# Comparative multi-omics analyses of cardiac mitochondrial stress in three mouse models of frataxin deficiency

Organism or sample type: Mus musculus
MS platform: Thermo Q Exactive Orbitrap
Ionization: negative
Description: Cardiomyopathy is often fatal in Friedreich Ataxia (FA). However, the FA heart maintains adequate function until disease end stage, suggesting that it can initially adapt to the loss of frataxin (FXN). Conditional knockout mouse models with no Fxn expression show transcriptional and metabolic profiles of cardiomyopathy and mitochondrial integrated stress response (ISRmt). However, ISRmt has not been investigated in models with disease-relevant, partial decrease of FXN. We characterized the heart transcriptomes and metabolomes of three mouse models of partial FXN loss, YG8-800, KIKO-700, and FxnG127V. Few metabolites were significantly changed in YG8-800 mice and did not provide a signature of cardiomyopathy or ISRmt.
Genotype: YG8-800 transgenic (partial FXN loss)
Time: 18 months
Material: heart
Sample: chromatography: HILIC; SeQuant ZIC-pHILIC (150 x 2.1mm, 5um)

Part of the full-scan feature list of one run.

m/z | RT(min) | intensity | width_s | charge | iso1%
155.002 | 0.22 | 4.9e5 | 9 | - | -
155.002 | 0.49 | 4.8e5 | 24 | - | -
155.002 | 0.76 | 4.5e5 | 15 | - | -
155.002 | 0.98 | 4.7e5 | 24 | - | -
155.002 | 1.38 | 4.3e5 | 9 | - | -
155.002 | 1.61 | 4.1e5 | 9 | - | -
149.994 | 1.81 | 1.1e7 | 5 | - | -
434.266 | 1.85 | 7.0e5 | 10 | 1 | 26
374.245 | 1.85 | 6.4e5 | 10 | 1 | 22
265.148 | 1.90 | 7.0e5 | 10 | 1 | 14
297.153 | 1.92 | 3.3e5 | 10 | 1 | 16
155.002 | 1.94 | 3.8e5 | 8 | - | -
255.233 | 2.05 | 1.2e6 | 17 | 1 | 17
253.217 | 2.05 | 9.9e5 | 13 | 1 | 18
168.981 | 2.05 | 5.9e5 | 7 | - | -
146.987 | 2.07 | 2.0e6 | 6 | 1 | 4
184.984 | 2.07 | 6.9e5 | 7 | - | -
168.989 | 2.09 | 1.4e8 | 7 | 1 | 3
426.965 | 2.09 | 1.6e7 | 6 | 1 | 9
293.212 | 2.09 | 1.9e6 | 13 | 1 | 22
448.947 | 2.09 | 9.0e5 | 5 | 1 | 9
254.967 | 2.09 | 5.8e5 | 6 | - | -
485.019 | 2.09 | 3.6e5 | 5 | - | -
212.979 | 2.11 | 5.7e7 | 7 | 1 | 4
274.980 | 2.11 | 1.1e6 | 10 | 1 | 5
239.129 | 2.11 | 4.4e5 | 10 | 1 | 20
227.202 | 2.12 | 7.9e5 | 12 | 1 | 15
295.228 | 2.14 | 3.7e6 | 14 | 1 | 20
297.243 | 2.14 | 2.0e6 | 14 | 1 | 18
269.212 | 2.14 | 1.7e6 | 17 | 1 | 16
309.207 | 2.14 | 5.7e5 | 18 | 1 | 19
225.186 | 2.14 | 5.0e5 | 11 | 1 | 15
267.196 | 2.16 | 6.3e5 | 12 | 1 | 19
293.176 | 2.21 | 3.6e5 | 11 | 1 | 18
311.223 | 2.23 | 5.7e6 | 12 | 1 | 20
199.170 | 2.23 | 1.6e6 | 10 | 1 | 13
313.238 | 2.23 | 6.6e5 | 29 | 1 | 22
229.036 | 2.23 | 3.3e5 | 9 | - | -
271.228 | 2.27 | 4.2e5 | 12 | 1 | 16
327.218 | 2.27 | 3.4e5 | 37 | 1 | 22
149.994 | 2.31 | 1.1e7 | 230 | - | -
230.997 | 2.31 | 1.0e7 | 7 | 1 | 8
141.017 | 2.31 | 1.9e6 | 40 | - | -
136.999 | 2.31 | 6.2e5 | 313 | - | -
151.040 | 2.31 | 4.4e5 | 9 | 1 | 11
155.002 | 2.31 | 4.0e5 | 25 | - | -
315.254 | 2.35 | 5.6e5 | 13 | 1 | 20
162.982 | 2.37 | 1.1e6 | 8 | 1 | 3
118.992 | 2.37 | 4.8e5 | 8 | - | -
293.161 | 2.37 | 3.1e5 | 9 | 1 | 14
171.139 | 2.41 | 9.4e5 | 9 | 1 | 10
144.045 | 2.48 | 4.6e5 | 8 | - | -
157.123 | 2.54 | 3.2e6 | 10 | 1 | 10
155.002 | 2.56 | 3.7e5 | 9 | - | -
121.029 | 2.61 | 9.8e5 | 10 | 1 | 7
228.070 | 2.67 | 4.8e5 | 8 | 1 | 10
201.113 | 2.69 | 4.5e5 | 9 | 1 | 11
155.002 | 2.71 | 3.5e5 | 25 | - | -
109.004 | 2.76 | 7.0e6 | 195 | - | -
239.032 | 2.76 | 4.1e6 | 6 | 1 | 7
214.988 | 2.76 | 9.5e5 | 6 | 1 | 5
149.001 | 2.76 | 5.9e5 | 9 | 1 | 6
248.080 | 2.76 | 3.6e5 | 18 | 2 | 29
143.071 | 2.78 | 7.1e5 | 8 | 1 | 7
225.017 | 2.78 | 3.1e5 | 6 | - | -
143.108 | 2.86 | 3.0e7 | 8 | 1 | 0
144.111 | 2.86 | 2.6e6 | 8 | 1 | 3
144.992 | 2.88 | 4.8e5 | 6 | - | -
185.118 | 2.88 | 3.3e5 | 6 | - | -
329.233 | 2.90 | 3.8e6 | 8 | 1 | 19
241.073 | 2.90 | 4.5e5 | 10 | 1 | 12
157.087 | 2.90 | 3.7e5 | 12 | 1 | 9
129.092 | 2.93 | 1.4e6 | 6 | 1 | 7
171.103 | 2.93 | 8.8e5 | 14 | 1 | 11
243.171 | 2.93 | 4.0e5 | 5 | - | -
242.176 | 2.95 | 2.2e6 | 6 | 1 | 12
159.102 | 2.95 | 6.8e5 | 5 | 1 | 8
188.039 | 2.95 | 3.7e5 | 5 | - | -
145.087 | 2.97 | 9.5e5 | 6 | 1 | 8
514.284 | 2.97 | 5.5e5 | 11 | 1 | 34
175.097 | 2.97 | 5.0e5 | 5 | 1 | 10
348.148 | 2.97 | 3.8e5 | 6 | 1 | 16
420.242 | 2.97 | 3.0e5 | 7 | 1 | 28
172.991 | 3.17 | 6.9e5 | 13 | 1 | 8
112.986 | 3.19 | 2.9e7 | 17 | 1 | 2
197.963 | 3.19 | 3.3e5 | 12 | - | -
226.978 | 3.21 | 3.2e5 | 12 | - | -
155.002 | 3.28 | 3.2e5 | 7 | - | -
115.076 | 3.37 | 1.2e6 | 37 | 1 | 7
155.002 | 3.41 | 3.4e5 | 13 | - | -
215.038 | 3.45 | 3.7e5 | 19 | 1 | 9
89.024 | 3.54 | 7.2e5 | 128 | - | -
155.002 | 3.63 | 3.2e5 | 14 | - | -
98.949 | 3.68 | 2.1e6 | 7 | - | -
100.946 | 3.70 | 9.0e5 | 9 | - | -
177.040 | 3.95 | 3.0e6 | 245 | - | -
155.002 | 3.95 | 3.1e5 | 16 | - | -
131.071 | 4.27 | 5.3e5 | 22 | 1 | 7
155.002 | 4.27 | 3.2e5 | 27 | - | -
114.936 | 4.49 | 1.2e6 | 12 | 1 | 2
123.902 | 4.49 | 5.1e5 | 12 | - | -
261.134 | 4.67 | 1.3e6 | 20 | 1 | 14
101.061 | 4.69 | 3.4e5 | 20 | 1 | 6
111.020 | 4.72 | 1.0e6 | 14 | 1 | 6
183.066 | 4.72 | 3.9e5 | 8 | 1 | 10
210.044 | 4.74 | 3.2e5 | 15 | 1 | 7
233.103 | 4.99 | 7.9e5 | 17 | - | -
146.966 | 5.03 | 5.6e5 | 89 | - | -
159.102 | 5.10 | 7.0e5 | 14 | 1 | 10
89.024 | 5.18 | 7.7e5 | 82 | - | -
121.029 | 5.27 | 9.7e5 | 19 | 1 | 8
326.110 | 5.31 | 7.9e6 | 15 | 1 | 12
302.066 | 5.31 | 4.1e6 | 14 | 1 | 10
266.089 | 5.31 | 1.6e6 | 15 | 1 | 12
329.085 | 5.31 | 1.5e6 | 15 | 1 | 11
135.971 | 5.33 | 4.0e5 | 223 | - | -
312.095 | 5.33 | 3.0e5 | 14 | 1 | 11
141.017 | 5.35 | 4.2e6 | 219 | - | -
134.047 | 5.35 | 3.8e6 | 22 | 1 | 6
117.056 | 5.40 | 8.2e5 | 12 | 1 | 6
247.118 | 5.48 | 5.7e5 | 13 | 1 | 12
88.004 | 5.68 | 6.8e5 | 226 | - | -
112.052 | 5.73 | 2.2e6 | 12 | 1 | 4
243.062 | 6.04 | 3.4e6 | 13 | 1 | 10
306.058 | 6.04 | 1.2e6 | 13 | 1 | 10
303.083 | 6.06 | 6.3e5 | 14 | 1 | 13
279.039 | 6.08 | 1.8e6 | 14 | 1 | 10
133.992 | 6.08 | 9.8e5 | 10 | 1 | 4
228.051 | 6.12 | 8.9e5 | 11 | 1 | 10
195.087 | 6.15 | 7.4e5 | 11 | 1 | 6
287.161 | 6.21 | 1.4e6 | 14 | 1 | 14
109.004 | 6.32 | 5.4e6 | 12 | - | -
128.035 | 6.32 | 6.8e5 | 41 | - | -
89.024 | 6.38 | 9.1e5 | 75 | - | -
217.034 | 6.38 | 3.4e5 | 13 | 1 | 8
135.031 | 6.40 | 3.0e6 | 12 | 1 | 5
96.970 | 6.40 | 3.3e5 | 14 | - | -
88.004 | 6.45 | 6.6e5 | 41 | - | -
155.002 | 6.45 | 3.5e5 | 30 | - | -
155.002 | 6.56 | 3.3e5 | 5 | - | -
155.002 | 6.74 | 4.1e5 | 11 | - | -
146.966 | 6.74 | 3.9e5 | 25 | - | -
164.072 | 6.78 | 4.2e6 | 12 | 1 | 10
103.040 | 6.78 | 6.0e5 | 12 | 1 | 5
149.994 | 6.93 | 7.2e6 | 31 | - | -
89.024 | 6.97 | 1.0e6 | 31 | - | -
155.002 | 6.97 | 5.1e5 | 14 | - | -
158.118 | 7.01 | 8.5e5 | 11 | 1 | 9
202.108 | 7.01 | 5.2e5 | 11 | 1 | 11
169.098 | 7.01 | 4.8e5 | 13 | 1 | 9
262.129 | 7.01 | 4.2e5 | 11 | 1 | 13
130.087 | 7.03 | 7.8e6 | 10 | 1 | 6
208.028 | 7.06 | 7.5e5 | 10 | 1 | 6
149.994 | 7.10 | 7.4e6 | 174 | - | -
151.015 | 7.10 | 2.5e6 | 207 | - | -
180.033 | 7.10 | 1.1e6 | 10 | 1 | 6
155.002 | 7.10 | 5.3e5 | 10 | - | -
267.073 | 7.29 | 2.7e6 | 13 | 1 | 10
281.099 | 7.31 | 4.2e5 | 11 | 1 | 8
349.076 | 7.31 | 3.5e5 | 14 | 1 | 13
218.103 | 7.33 | 6.6e6 | 11 | 1 | 9
309.112 | 7.35 | 5.1e5 | 11 | 1 | 12
130.087 | 7.39 | 3.1e6 | 11 | 1 | 7
155.002 | 7.41 | 5.7e5 | 20 | - | -
233.030 | 7.46 | 6.4e5 | 212 | 1 | 9
128.035 | 7.50 | 8.8e5 | 94 | - | -
155.002 | 7.54 | 5.6e5 | 9 | - | -
145.050 | 7.54 | 3.2e5 | 10 | 1 | 7
166.018 | 7.61 | 1.4e6 | 8 | 1 | 5
142.998 | 7.72 | 4.6e5 | 27 | - | -
226.996 | 7.74 | 2.7e6 | 66 | 1 | 6
173.009 | 7.74 | 7.5e5 | 67 | 1 | 7
208.986 | 7.74 | 6.4e5 | 71 | 1 | 8
181.050 | 7.74 | 5.1e5 | 10 | 1 | 11
223.082 | 7.76 | 1.5e6 | 10 | 1 | 9
203.083 | 7.76 | 6.5e5 | 13 | 1 | 12
191.020 | 7.76 | 5.7e5 | 93 | 1 | 7
242.078 | 7.76 | 4.0e5 | 12 | 1 | 11
103.040 | 7.78 | 1.7e6 | 12 | 1 | 4
129.019 | 7.78 | 1.1e6 | 87 | - | -
196.028 | 7.78 | 4.5e5 | 10 | 1 | 5
226.012 | 7.78 | 3.9e5 | 68 | - | -
190.036 | 7.78 | 3.3e5 | 66 | - | -
89.024 | 7.80 | 1.5e6 | 49 | - | -
148.044 | 7.83 | 1.8e6 | 9 | 1 | 5
155.002 | 7.85 | 6.3e5 | 13 | - | -
178.018 | 7.87 | 3.6e6 | 10 | 1 | 5
89.024 | 7.87 | 2.5e6 | 4 | - | -
243.062 | 7.98 | 3.5e5 | 10 | 1 | 13
75.009 | 8.00 | 6.2e5 | 94 | - | -
88.004 | 8.02 | 7.8e5 | 103 | - | -
155.002 | 8.02 | 6.9e5 | 10 | - | -
89.024 | 8.04 | 5.8e7 | 8 | 1 | 4
187.042 | 8.11 | 2.2e7 | 13 | 1 | 7
186.045 | 8.11 | 5.4e6 | 14 | 1 | 2
171.027 | 8.11 | 1.1e6 | 15 | - | -
221.012 | 8.11 | 6.8e5 | 10 | 1 | 8
89.002 | 8.11 | 4.5e5 | 10 | - | -
89.028 | 8.11 | 3.9e5 | 22 | - | -
201.038 | 8.13 | 8.1e5 | 10 | 1 | 6
